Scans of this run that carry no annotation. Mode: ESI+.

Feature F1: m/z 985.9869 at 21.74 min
511.5163 (2), 729.6060 (7), 730.7936 (4), 740.1121 (3), 797.9454 (2), 892.8174 (2), 935.9645 (5), 936.9830 (9), 942.0319 (20), 942.9388 (4), 953.7036 (7), 954.6360 (2), 967.8545 (100), 968.9734 (60).

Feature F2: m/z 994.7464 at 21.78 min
425.6626 (11), 431.1956 (10), 443.5416 (5), 449.3539 (58), 487.4379 (5), 497.5729 (6), 515.3657 (10), 599.8809 (11), 621.4441 (29), 639.5898 (83), 653.7062 (10), 657.5862 (92), 689.8767 (6), 695.8933 (5), 713.6545 (40), 909.7291 (56), 927.6971 (100), 945.8065 (20).

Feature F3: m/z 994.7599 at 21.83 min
425.4567 (4), 429.4241 (5), 431.4038 (7), 449.3881 (38), 485.6592 (5), 497.3984 (10), 515.3890 (5), 567.4773 (4), 595.5582 (8), 603.5843 (6), 621.5228 (28), 639.5920 (87), 657.5829 (100), 713.6710 (33), 891.6351 (8), 909.8569 (76), 927.7214 (68), 945.8132 (9).

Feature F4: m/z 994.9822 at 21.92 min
317.3178 (8), 429.3835 (20), 433.4031 (10), 443.1576 (7), 449.3809 (46), 513.3969 (14), 557.6209 (11), 579.6348 (5), 585.7474 (7), 603.6406 (18), 621.7826 (39), 639.6033 (78), 657.5896 (95), 713.6730 (34), 909.5883 (64), 927.6683 (100), 928.8762 (6), 945.7832 (16).

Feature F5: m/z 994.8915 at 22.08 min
327.2925 (7), 360.8869 (4), 369.3627 (6), 373.1586 (9), 395.4045 (8), 399.4424 (5), 447.1671 (4), 449.4016 (39), 513.5237 (8), 563.2595 (7), 621.6492 (23), 639.6208 (42), 657.6415 (100), 711.5776 (6), 713.5997 (34), 909.7834 (33), 927.7169 (65), 946.0959 (8).

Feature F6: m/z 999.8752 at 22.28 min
668.8426 (1), 679.8248 (1), 712.2731 (1), 729.4947 (9), 730.8331 (4), 733.6439 (1), 743.6123 (1), 753.7452 (3), 754.7576 (1), 949.8196 (6), 950.5037 (4), 951.6497 (1), 955.8773 (21), 957.0105 (18), 967.8547 (4), 981.9004 (100), 982.8975 (49).

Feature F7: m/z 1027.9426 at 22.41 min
729.6984 (6), 738.9222 (2), 763.7925 (1), 782.1771 (2), 935.0009 (2), 959.9443 (2), 965.7229 (1), 977.8420 (9), 978.9153 (8), 983.9921 (10), 985.0769 (8), 996.7090 (6), 1009.9303 (100), 1010.8656 (44).

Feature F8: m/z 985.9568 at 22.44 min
711.6064 (2), 729.7095 (10), 739.9086 (2), 891.8839 (2), 924.1915 (3), 935.8441 (4), 937.0592 (2), 942.0450 (17), 942.9304 (6), 953.8040 (6), 967.8513 (100), 968.8540 (64).

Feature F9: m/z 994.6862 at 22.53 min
405.4001 (7), 433.3181 (5), 443.4665 (7), 449.3501 (22), 515.5033 (5), 579.8522 (5), 601.3577 (5), 621.5168 (26), 639.4788 (96), 653.5901 (17), 657.6597 (77), 687.2919 (6), 713.5284 (23), 732.0172 (4), 865.6760 (4), 891.8115 (4), 909.6017 (47), 927.7067 (100).

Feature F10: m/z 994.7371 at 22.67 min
311.1294 (8), 359.7205 (5), 387.4692 (5), 389.4639 (12), 449.3588 (49), 469.4681 (7), 497.4700 (5), 515.3922 (5), 601.4855 (4), 607.3826 (4), 621.6281 (21), 639.5352 (48), 657.2581 (22), 657.8773 (19), 713.6722 (25), 909.7354 (100), 927.7424 (45), 945.8062 (6).

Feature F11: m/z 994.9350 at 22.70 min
371.3292 (9), 449.4549 (58), 463.4803 (6), 497.4408 (5), 513.4229 (11), 515.5612 (8), 517.4325 (5), 561.4716 (5), 595.7357 (5), 621.6002 (54), 639.4701 (59), 657.4830 (65), 711.6299 (9), 713.4697 (28), 909.6447 (78), 927.5804 (100), 928.2301 (7), 945.6161 (6).

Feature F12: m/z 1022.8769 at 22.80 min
405.4450 (14), 413.3804 (10), 425.7310 (10), 443.4912 (19), 449.3669 (32), 493.4366 (10), 545.5117 (9), 595.3495 (10), 621.7115 (19), 639.5487 (88), 653.4720 (23), 657.5393 (100), 671.6225 (48), 741.7037 (45), 937.7921 (63), 955.1794 (9), 955.8900 (48), 973.7666 (10).

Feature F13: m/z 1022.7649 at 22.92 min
445.4279 (11), 449.3743 (53), 515.4603 (13), 543.5007 (14), 545.3395 (10), 585.9892 (14), 621.6642 (63), 635.6840 (14), 639.5759 (83), 653.8025 (15), 657.6243 (100), 671.7482 (20), 716.0594 (12), 729.4429 (11), 741.6694 (80), 937.9039 (84), 955.7152 (79), 963.0884 (12).

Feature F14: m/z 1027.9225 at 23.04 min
729.6412 (6), 743.9640 (2), 781.8635 (5), 966.2908 (4), 977.8810 (6), 978.5320 (1), 979.1324 (2), 983.9341 (14), 984.9418 (14), 996.0364 (3), 1009.8833 (100), 1010.9648 (30).

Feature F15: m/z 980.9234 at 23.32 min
321.3371 (9), 375.3720 (6), 387.4087 (6), 391.1060 (4), 405.4743 (7), 429.4005 (4), 431.3996 (14), 449.3365 (35), 533.5408 (7), 603.5252 (8), 621.4851 (29), 639.4636 (42), 657.6122 (100), 699.6495 (37), 711.7248 (11), 829.0679 (5), 895.9126 (30), 913.7278 (48).

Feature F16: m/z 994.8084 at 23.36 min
307.2832 (4), 371.3775 (5), 375.4605 (4), 381.3493 (4), 449.3890 (26), 455.3923 (7), 497.4246 (4), 549.3860 (5), 585.5165 (5), 621.6036 (33), 639.5984 (82), 657.5377 (65), 711.7242 (11), 713.4690 (29), 909.7950 (29), 927.8086 (100), 945.8271 (13), 963.1935 (5).

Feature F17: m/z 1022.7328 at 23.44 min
431.3752 (9), 443.4219 (11), 449.3993 (45), 451.4096 (6), 515.4353 (12), 531.3676 (12), 603.7103 (9), 621.5349 (45), 629.5992 (7), 639.5468 (73), 653.6646 (21), 657.6296 (71), 671.5795 (18), 741.6882 (63), 767.0623 (7), 937.7041 (73), 955.8112 (100), 973.8727 (15).

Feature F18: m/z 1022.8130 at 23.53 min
317.3377 (9), 405.4221 (17), 425.3741 (8), 429.3831 (12), 443.2036 (10), 449.3802 (59), 497.5250 (9), 603.7214 (7), 621.5672 (45), 629.4606 (8), 639.5959 (90), 653.7410 (9), 657.6515 (100), 671.6344 (19), 741.7780 (46), 919.7595 (9), 937.7104 (76), 955.7339 (94).

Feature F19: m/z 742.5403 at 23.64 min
349.3364 (2), 407.3750 (1), 431.3557 (2), 443.4351 (3), 449.2979 (19), 461.4079 (10), 491.8313 (1), 515.2863 (2), 613.5269 (1), 621.5558 (3), 639.5677 (15), 657.5055 (100), 675.5112 (44), 693.3817 (3), 724.7491 (2).

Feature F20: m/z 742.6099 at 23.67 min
265.2067 (2), 331.3768 (2), 405.2500 (2), 407.4290 (2), 429.3561 (3), 447.3477 (1), 449.3795 (23), 461.4147 (15), 515.5812 (2), 531.3289 (5), 533.2667 (2), 603.4409 (2), 621.5811 (5), 639.5818 (18), 657.5156 (100), 675.0186 (7), 675.6204 (60), 693.5322 (2).

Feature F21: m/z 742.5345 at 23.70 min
349.4083 (2), 389.3236 (2), 407.3626 (3), 429.3860 (3), 431.3668 (1), 443.5226 (5), 447.3983 (3), 449.3237 (30), 461.4121 (18), 515.4069 (3), 531.2931 (4), 613.6506 (2), 621.6567 (4), 639.6242 (22), 656.9758 (10), 657.6266 (100), 675.4708 (69), 693.5256 (3).

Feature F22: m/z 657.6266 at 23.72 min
265.3076 (12), 303.2930 (6), 327.3976 (7), 343.3277 (9), 429.3372 (8), 443.4650 (13), 449.5402 (20), 453.6730 (6), 469.3807 (7), 479.2635 (10), 487.4413 (6), 497.5198 (15), 515.5677 (11), 559.6432 (7), 595.6832 (18), 603.6517 (7), 621.6429 (59), 639.5938 (100).

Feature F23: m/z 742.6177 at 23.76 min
389.4133 (2), 407.4741 (2), 425.6779 (1), 443.4572 (4), 447.3977 (3), 449.4393 (25), 461.3798 (15), 515.4576 (2), 531.3699 (5), 533.4444 (1), 607.6458 (2), 621.6899 (4), 639.6470 (18), 656.2670 (1), 657.5248 (100), 675.5510 (57), 689.4636 (1), 693.6097 (3).

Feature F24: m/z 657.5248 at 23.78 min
265.2615 (9), 371.3263 (5), 387.2950 (11), 405.3728 (10), 429.4777 (6), 443.4072 (5), 449.5136 (11), 451.3296 (4), 453.3395 (6), 461.2342 (4), 487.3263 (6), 497.4266 (15), 577.5560 (12), 595.5410 (7), 603.6656 (11), 613.5589 (11), 621.6054 (38), 639.5919 (100).

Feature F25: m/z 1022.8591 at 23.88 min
331.3558 (6), 431.4058 (5), 443.4382 (7), 449.3843 (48), 497.5318 (7), 515.3962 (7), 595.6963 (6), 603.5972 (7), 621.5586 (46), 635.6749 (9), 639.6051 (100), 653.6326 (9), 657.6407 (90), 671.6936 (17), 741.6024 (51), 937.7283 (83), 955.7053 (87), 973.8271 (10).

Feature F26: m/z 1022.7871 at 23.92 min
443.3363 (9), 449.3383 (45), 531.4558 (5), 595.4674 (5), 603.6056 (8), 621.6232 (43), 635.6550 (8), 639.5043 (95), 653.6074 (13), 657.5447 (100), 671.6194 (14), 741.6093 (53), 919.8209 (5), 927.7168 (11), 937.7932 (73), 955.2087 (11), 955.8289 (83), 973.8480 (9).

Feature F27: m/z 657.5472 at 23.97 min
311.3032 (4), 371.3390 (4), 389.4564 (6), 423.7980 (3), 425.4938 (9), 429.3271 (4), 433.4618 (5), 443.4847 (14), 449.4634 (10), 451.4409 (9), 469.5366 (7), 533.2224 (4), 575.5591 (4), 595.5099 (5), 603.7296 (4), 613.4488 (10), 621.6783 (25), 639.6246 (100).

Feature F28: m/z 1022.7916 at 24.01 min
425.4478 (6), 431.3911 (6), 443.4387 (10), 449.3917 (47), 515.4446 (8), 531.3792 (5), 603.5708 (6), 621.5221 (46), 639.5250 (94), 653.5596 (10), 657.5110 (100), 671.6860 (17), 741.6694 (52), 909.6718 (6), 927.7433 (17), 937.7086 (65), 955.6898 (91), 973.8088 (12).

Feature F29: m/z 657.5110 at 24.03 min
185.0465 (5), 225.1665 (3), 371.3941 (3), 411.3995 (3), 429.2605 (4), 443.3761 (6), 449.4297 (12), 457.7742 (3), 469.5033 (4), 473.4352 (4), 479.5834 (3), 531.2837 (3), 575.7834 (3), 577.4630 (3), 595.5609 (4), 613.3976 (7), 621.5684 (11), 639.5663 (100).

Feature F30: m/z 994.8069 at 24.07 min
331.2996 (5), 413.3425 (4), 429.3725 (5), 431.4073 (6), 443.4676 (7), 449.3312 (50), 515.4101 (10), 531.4323 (5), 577.6700 (5), 595.5979 (5), 603.5638 (6), 621.5687 (40), 639.4911 (83), 657.5552 (100), 713.6602 (41), 909.7723 (64), 927.6782 (82), 945.8190 (13).

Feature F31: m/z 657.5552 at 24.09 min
319.3223 (8), 353.6625 (3), 387.3328 (3), 389.3584 (3), 429.3239 (4), 433.4468 (3), 443.3036 (15), 449.4649 (11), 469.4520 (8), 513.4161 (10), 515.4777 (3), 565.7426 (3), 577.5944 (5), 595.6030 (13), 603.7265 (5), 613.6794 (6), 621.6392 (19), 639.5950 (100).

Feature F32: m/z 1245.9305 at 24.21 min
479.5030 (5), 497.3926 (14), 559.4926 (11), 577.6650 (17), 585.6285 (8), 603.4999 (44), 621.6461 (99), 639.5333 (23), 877.6704 (5), 891.8044 (100), 903.6287 (4), 909.7646 (33), 921.7933 (9), 939.7686 (38), 957.6981 (41), 971.6854 (7), 975.7964 (42), 1227.9797 (20).

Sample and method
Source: Celastrus orbiculatus
Acquired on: Thermo LTQ
Study: 20200424 Celastrace orbiculatus CBNU
Keywords: Dihydroagarofuran
